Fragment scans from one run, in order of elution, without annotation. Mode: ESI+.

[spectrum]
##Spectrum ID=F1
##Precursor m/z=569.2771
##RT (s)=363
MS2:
123.0425   131
211.0917   75
311.1455   66
463.3174   83
509.2567   115
525.2809   102
567.2679   115
567.3210   89
567.3648   104
569.2765   999

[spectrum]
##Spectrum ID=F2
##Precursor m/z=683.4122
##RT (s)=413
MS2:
107.0864   58
123.0430   79
137.0607   86
197.0790   58
237.1091   66
323.1456   61
351.1830   58
681.4153   83
681.4637   79
683.4193   999

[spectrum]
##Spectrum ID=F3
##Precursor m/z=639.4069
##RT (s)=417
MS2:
123.0419   6
197.0800   7
226.0706   8
267.1205   7
339.2186   9
341.1566   7
357.2318   9
375.2440   13
637.4368   15
639.4081   999

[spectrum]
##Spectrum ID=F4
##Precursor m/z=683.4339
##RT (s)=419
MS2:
123.0420   17
137.0596   10
145.1039   7
181.0848   11
193.0843   11
197.0768   7
211.0988   8
597.3302   8
681.4080   7
683.4339   999

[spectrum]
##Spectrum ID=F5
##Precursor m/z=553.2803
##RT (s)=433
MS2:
123.0413   79
137.0595   80
249.1096   67
481.2970   128
523.2672   80
525.2858   89
536.2534   70
551.2646   999
551.3558   679
553.2805   979

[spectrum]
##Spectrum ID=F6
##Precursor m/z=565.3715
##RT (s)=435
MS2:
197.0800   40
519.2435   34
523.2764   55
524.2755   34
534.2626   36
539.2698   34
549.2529   148
550.2518   57
563.3849   42
565.3704   999

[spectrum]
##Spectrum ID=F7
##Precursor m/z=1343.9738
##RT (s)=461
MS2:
463.3188   999
464.3222   322
465.3277   68
481.3281   163
482.3341   55
903.6450   65
904.6516   40

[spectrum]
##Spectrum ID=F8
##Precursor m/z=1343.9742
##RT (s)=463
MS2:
463.3188   999
464.3206   310
465.3318   75
481.3299   140
482.3377   52
551.2706   40
903.6517   77
904.6464   68

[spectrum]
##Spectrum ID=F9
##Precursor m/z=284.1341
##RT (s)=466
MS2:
196.1006   898
202.1001   463
203.1068   625
217.1052   482
218.1307   999
224.1136   445
230.0966   597
231.1202   633
240.1263   611
252.1261   470

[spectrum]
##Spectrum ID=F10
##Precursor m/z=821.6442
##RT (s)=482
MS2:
123.0406   77
187.1503   102
201.1658   89
353.2823   69
385.1835   76
393.3154   999
394.3186   361
411.3295   350
412.3331   95
819.5561   72

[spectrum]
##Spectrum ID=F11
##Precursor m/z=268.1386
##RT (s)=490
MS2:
195.0914   415
197.1080   226
202.0990   555
203.1079   193
209.1047   226
210.1131   214
216.0959   246
223.1025   226
224.1126   222
238.1283   999

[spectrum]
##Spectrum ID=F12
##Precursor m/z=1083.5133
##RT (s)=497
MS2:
535.2704   999
536.2742   349
537.2807   131

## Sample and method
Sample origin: Ceratotherium simum simum
Acquired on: maXis
Study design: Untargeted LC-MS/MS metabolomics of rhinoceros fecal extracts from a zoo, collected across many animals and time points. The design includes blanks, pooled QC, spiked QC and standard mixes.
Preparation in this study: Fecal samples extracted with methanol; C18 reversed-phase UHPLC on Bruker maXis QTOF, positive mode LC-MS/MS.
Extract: methanol
Material: feces
Method: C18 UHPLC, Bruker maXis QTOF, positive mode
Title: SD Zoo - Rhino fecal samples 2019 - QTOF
